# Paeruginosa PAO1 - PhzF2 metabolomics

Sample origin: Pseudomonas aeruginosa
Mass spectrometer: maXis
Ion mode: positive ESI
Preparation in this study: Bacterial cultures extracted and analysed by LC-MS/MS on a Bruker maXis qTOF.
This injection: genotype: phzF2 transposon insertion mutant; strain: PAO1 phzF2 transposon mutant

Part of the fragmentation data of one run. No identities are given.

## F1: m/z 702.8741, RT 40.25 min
mass | int (%)
158.964 | 14.8
226.953 | 100.0
227.958 | 6.1
294.938 | 17.8
362.928 | 17.1
430.917 | 8.5
498.894 | 4.2
659.284 | 5.3

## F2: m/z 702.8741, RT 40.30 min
mass | int (%)
158.965 | 10.8
226.952 | 100.0
227.956 | 3.6
228.958 | 3.4
294.940 | 16.1
362.927 | 20.4
430.913 | 12.4
659.298 | 3.9

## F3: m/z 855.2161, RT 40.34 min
mass | int (%)
134.999 | 6.9
176.937 | 7.6
184.075 | 8.3
223.065 | 12.3
226.951 | 21.7
243.937 | 7.6
281.047 | 6.5
299.091 | 7.2
301.072 | 6.5
317.202 | 7.9
330.151 | 7.6
355.077 | 10.1
356.073 | 6.1
357.067 | 19.1
362.933 | 10.5
371.104 | 6.9
371.138 | 7.2
372.106 | 16.2
373.096 | 10.1
375.097 | 6.9
378.908 | 10.5
404.903 | 6.9
417.042 | 6.5
418.983 | 6.9
429.090 | 18.1
429.282 | 8.7
430.092 | 14.8
430.917 | 23.8
431.091 | 13.4
432.108 | 8.3
447.123 | 9.0
448.120 | 10.1
469.940 | 7.2
582.863 | 6.9
728.883 | 7.6
855.211 | 100.0

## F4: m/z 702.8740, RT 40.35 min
mass | int (%)
158.965 | 19.1
226.953 | 100.0
227.955 | 3.6
294.940 | 28.5
296.995 | 3.2
362.926 | 27.1
430.916 | 9.8
497.251 | 3.6
659.288 | 3.4

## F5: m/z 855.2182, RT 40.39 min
mass | int (%)
158.962 | 3.6
174.932 | 4.5
184.069 | 2.8
226.042 | 4.3
226.952 | 5.8
242.923 | 3.4
297.076 | 2.8
299.065 | 7.3
300.067 | 3.6
301.057 | 4.7
306.938 | 4.5
310.926 | 3.8
317.205 | 3.4
355.070 | 2.6
356.070 | 19.1
357.068 | 8.4
359.028 | 6.2
362.923 | 7.1
371.102 | 7.5
373.101 | 3.9
375.097 | 3.6
378.900 | 2.6
430.077 | 6.6
430.916 | 9.6
437.194 | 3.6
445.096 | 4.3
446.115 | 3.4
446.892 | 8.6
447.131 | 3.6
448.110 | 4.9
449.945 | 3.6
453.175 | 3.8
506.092 | 4.1
521.133 | 3.6
566.883 | 3.8
855.207 | 100.0

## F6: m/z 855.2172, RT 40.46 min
mass | int (%)
135.008 | 26.0
151.044 | 23.9
184.070 | 23.9
223.066 | 54.1
226.952 | 53.1
242.928 | 42.7
273.032 | 22.9
281.059 | 25.0
285.007 | 36.4
294.945 | 22.9
297.078 | 31.2
298.083 | 32.3
300.069 | 25.0
301.060 | 25.0
355.069 | 89.6
356.072 | 44.8
357.064 | 100.0
358.074 | 37.5
362.922 | 35.4
371.103 | 47.9
372.107 | 58.3
373.098 | 97.8
374.090 | 31.2
417.023 | 22.9
429.086 | 55.2
430.088 | 34.4
430.916 | 26.0
431.092 | 44.8
445.117 | 53.1
446.114 | 28.1
446.886 | 31.2
447.124 | 23.9
448.134 | 28.1
504.122 | 33.3
505.101 | 23.9
853.545 | 27.1

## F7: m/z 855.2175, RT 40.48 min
mass | int (%)
223.064 | 3.6
224.066 | 3.9
226.952 | 5.7
239.104 | 4.6
242.931 | 2.3
297.082 | 3.4
298.093 | 2.3
299.062 | 2.9
300.061 | 4.5
333.947 | 2.3
335.952 | 2.5
355.072 | 8.0
356.068 | 7.2
357.065 | 3.9
358.063 | 3.9
359.071 | 2.5
360.027 | 4.5
371.100 | 7.9
371.225 | 2.7
372.104 | 12.3
373.095 | 6.5
374.100 | 3.1
378.894 | 3.7
380.899 | 2.3
429.097 | 2.9
430.091 | 5.9
431.089 | 5.8
432.086 | 4.1
446.121 | 5.1
446.885 | 3.1
447.114 | 7.0
498.899 | 3.1
504.112 | 3.6
624.558 | 2.3
678.357 | 2.8
855.207 | 100.0

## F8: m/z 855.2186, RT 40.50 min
mass | int (%)
90.977 | 1.8
221.082 | 1.7
223.064 | 2.6
225.067 | 1.8
226.055 | 2.6
226.954 | 3.9
281.051 | 2.9
295.953 | 1.7
297.082 | 3.0
299.067 | 2.5
300.064 | 2.0
302.063 | 2.3
310.904 | 2.6
333.961 | 1.7
342.016 | 2.1
343.019 | 2.6
355.069 | 6.4
356.071 | 2.9
357.068 | 4.8
358.069 | 3.9
359.029 | 2.6
359.063 | 2.2
361.993 | 1.8
362.928 | 1.7
371.105 | 7.8
372.105 | 3.6
373.099 | 5.1
374.098 | 3.6
378.901 | 1.7
409.158 | 2.0
429.084 | 2.3
430.082 | 2.4
432.083 | 1.8
445.119 | 2.7
517.182 | 2.0
855.209 | 100.0

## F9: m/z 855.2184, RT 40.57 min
mass | int (%)
150.043 | 1.7
207.037 | 1.4
223.064 | 2.8
281.052 | 2.2
285.011 | 1.3
286.012 | 1.4
297.081 | 3.7
298.088 | 2.3
299.061 | 1.8
299.097 | 2.1
301.071 | 2.2
341.030 | 1.7
343.023 | 1.3
355.071 | 10.1
356.073 | 6.2
357.070 | 4.5
358.069 | 2.8
359.029 | 2.1
361.018 | 1.9
371.100 | 5.0
372.103 | 8.2
373.100 | 3.8
374.101 | 4.3
375.092 | 1.7
415.034 | 3.3
429.085 | 3.9
430.092 | 1.6
430.908 | 1.4
431.087 | 3.1
432.085 | 1.7
445.110 | 1.4
446.123 | 2.6
447.121 | 2.1
504.110 | 2.5
515.971 | 1.7
855.206 | 100.0

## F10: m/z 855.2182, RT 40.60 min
mass | int (%)
184.077 | 2.9
200.833 | 1.0
223.063 | 3.4
224.065 | 1.9
226.959 | 1.0
242.929 | 1.4
281.054 | 2.4
282.049 | 1.2
285.006 | 1.0
297.083 | 2.7
299.062 | 1.5
300.056 | 2.1
301.067 | 1.4
343.012 | 1.8
355.072 | 8.7
356.070 | 4.3
357.070 | 1.2
358.071 | 1.4
359.031 | 2.2
361.025 | 1.4
371.101 | 5.1
372.102 | 2.1
373.101 | 3.5
374.097 | 2.7
375.095 | 1.2
429.087 | 1.2
430.085 | 2.5
431.086 | 2.6
432.084 | 1.1
433.087 | 1.6
446.118 | 2.0
446.884 | 1.1
447.118 | 1.9
448.117 | 1.9
504.089 | 1.0
855.206 | 100.0

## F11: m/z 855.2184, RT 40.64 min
mass | int (%)
158.962 | 1.4
184.071 | 1.3
221.086 | 1.2
223.063 | 2.7
225.064 | 2.7
226.949 | 2.0
270.001 | 1.1
281.051 | 1.3
282.050 | 1.9
297.078 | 1.4
299.078 | 2.1
342.013 | 2.2
355.072 | 5.7
356.071 | 3.6
357.069 | 2.5
359.068 | 1.4
360.031 | 2.0
361.026 | 1.7
362.032 | 1.3
362.931 | 1.5
371.100 | 5.9
372.103 | 6.5
373.099 | 10.0
374.102 | 2.3
429.088 | 3.1
430.091 | 1.9
430.915 | 1.1
431.096 | 1.8
432.097 | 1.2
445.123 | 2.2
446.119 | 1.2
447.113 | 2.0
504.114 | 1.4
506.100 | 1.1
507.103 | 1.2
855.206 | 100.0

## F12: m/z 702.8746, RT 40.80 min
mass | int (%)
158.963 | 9.4
186.125 | 3.1
226.952 | 100.0
227.958 | 7.6
228.964 | 3.1
294.940 | 14.9
362.928 | 20.5
363.936 | 3.1
430.916 | 10.2
